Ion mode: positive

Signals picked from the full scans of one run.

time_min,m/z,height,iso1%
17.44,636.629,1.1e2,-
17.44,660.629,8.6e1,-
17.44,265.960,8.4e1,-
17.44,362.921,7.9e1,-
17.45,566.550,1.1e2,-
17.45,578.552,1.1e2,-
17.45,632.598,1.0e2,-
17.45,672.632,6.9e1,-
17.45,568.568,1.0e2,-
17.45,676.659,8.1e1,-
17.45,609.600,6.6e1,-
17.46,540.544,7.8e1,-
17.46,607.585,7.1e1,-
17.46,581.568,7.0e1,-
17.47,797.504,5.1e2,52
17.48,662.642,8.0e1,-
17.48,602.555,8.0e1,-
17.48,605.570,7.1e1,-
17.48,652.655,6.9e1,-
17.48,634.864,6.9e1,-
17.49,596.599,9.9e1,-
17.50,610.621,9.3e1,58
17.50,644.599,8.3e1,40
17.50,566.873,7.1e1,-
17.50,658.622,6.8e1,-
17.50,595.591,6.7e1,-
17.50,522.498,6.7e1,-
17.51,562.528,9.9e1,-
17.51,550.524,9.3e1,-
17.52,624.632,9.9e1,-
17.52,115.085,7.0e1,-
17.53,580.567,1.2e2,-
17.53,590.560,9.3e1,-
17.53,588.537,8.0e1,-
17.54,650.650,9.5e1,-
17.54,548.502,7.5e1,-
17.56,592.573,1.2e2,-
17.56,632.602,1.1e2,55
17.56,548.509,7.8e1,-
17.57,616.571,7.8e1,-
17.62,158.962,1.5e2,-
17.64,430.908,2.5e2,-
17.64,566.884,1.5e2,-
17.64,906.813,1.0e2,19
17.64,974.798,8.6e1,24
17.64,610.607,7.7e1,-
17.64,1042.798,6.9e1,-
17.65,770.839,1.6e2,-
17.65,634.864,1.4e2,17
17.65,467.097,1.4e2,-
17.65,596.609,8.7e1,-
17.65,721.568,7.0e1,-
17.66,226.949,3.3e2,-
17.66,702.857,1.6e2,-
17.66,362.921,1.4e2,-
17.66,498.895,1.3e2,-
17.67,594.591,1.0e2,-
17.67,660.632,8.1e1,-
17.67,1042.778,7.9e1,-
17.67,650.650,8.1e1,-
17.67,607.587,7.0e1,-
17.68,592.568,1.1e2,-
17.68,265.961,9.1e1,-
17.68,524.511,6.9e1,-
17.69,580.570,1.1e2,-
17.70,590.554,9.0e1,-
17.72,596.599,9.6e1,-
17.72,672.624,6.7e1,62
17.72,660.629,7.9e1,56
17.72,548.506,7.7e1,-
17.73,634.611,1.2e2,-
17.73,618.588,9.2e1,-
17.73,562.521,8.4e1,-
17.73,658.617,7.1e1,52
17.74,604.566,1.0e2,-
17.74,568.569,1.0e2,-
17.74,662.646,8.7e1,-
17.74,498.894,8.6e1,-
17.74,524.502,7.5e1,-
17.75,578.552,1.1e2,-
17.75,552.542,9.9e1,-
17.75,646.613,9.7e1,-
17.75,624.634,7.9e1,-
17.75,674.636,6.7e1,64
17.76,606.590,1.2e2,-
17.76,582.576,1.0e2,-
17.76,610.615,8.8e1,56
17.77,620.597,1.3e2,50
17.77,650.644,8.3e1,-
17.77,602.553,8.2e1,63
17.77,536.509,7.5e1,-
17.77,622.612,1.3e2,-
17.77,634.620,1.1e2,60
17.77,648.630,1.0e2,-
17.77,590.554,9.9e1,58
17.77,579.555,8.0e1,-
17.77,630.586,8.0e1,-
17.77,574.524,7.4e1,-
17.77,676.661,7.2e1,-
17.78,103.955,9.4e1,-
17.79,664.663,8.0e1,-
17.80,144.979,3.3e2,-
17.80,146.978,1.5e2,-
17.81,490.807,5.4e2,-
17.81,453.777,5.4e2,-
17.81,449.784,3.7e2,-
17.81,467.794,1.3e2,-
17.82,149.950,4.7e2,-
17.82,184.981,3.5e2,-
17.82,143.957,3.4e2,-
17.82,151.948,2.6e2,-
17.82,308.882,1.8e2,-
17.82,115.964,1.4e2,-
17.82,262.862,9.6e1,-
17.82,121.956,8.4e1,-
17.82,462.818,8.1e1,-
17.83,182.964,3.0e2,-
17.83,223.985,1.4e2,-
17.83,243.883,1.1e2,-
17.83,140.956,7.7e1,-
17.83,139.925,6.8e1,-
17.83,128.949,2.4e2,-
17.83,242.882,1.0e2,-
17.83,274.856,7.2e1,-
17.84,158.956,4.8e2,-
17.84,186.955,2.8e2,-
17.84,111.983,8.9e1,-
17.84,169.974,8.0e1,-
17.84,300.892,7.8e1,-
17.85,241.880,3.3e2,-
17.85,154.980,1.3e2,-
17.87,282.908,8.1e1,-
17.88,131.929,1.8e2,-
17.88,172.955,1.7e2,-
17.88,174.954,7.3e1,-
17.90,169.976,6.8e1,-
17.91,275.882,1.4e2,-
17.91,112.957,7.3e1,-
17.92,130.964,2.6e2,-
17.92,258.881,1.8e2,-
17.92,287.881,7.4e1,-
17.93,141.954,5.8e2,11
17.93,110.016,2.1e2,-
17.93,182.976,1.9e2,-
17.94,159.964,7.3e1,-
17.94,147.967,7.6e1,-
17.94,114.965,7.3e1,-
17.95,338.844,6.8e1,-
17.98,154.986,1.7e2,-
17.99,234.944,1.5e2,15
17.99,385.820,8.6e1,-
18.01,193.918,1.4e2,-
18.01,142.960,6.9e1,-
18.03,113.959,5.9e2,-
18.05,334.869,9.1e1,-
18.05,111.974,8.7e1,-
18.08,182.982,1.1e2,-
18.09,142.963,7.3e1,-
18.16,246.861,1.0e2,-
19.15,158.958,8.2e1,-
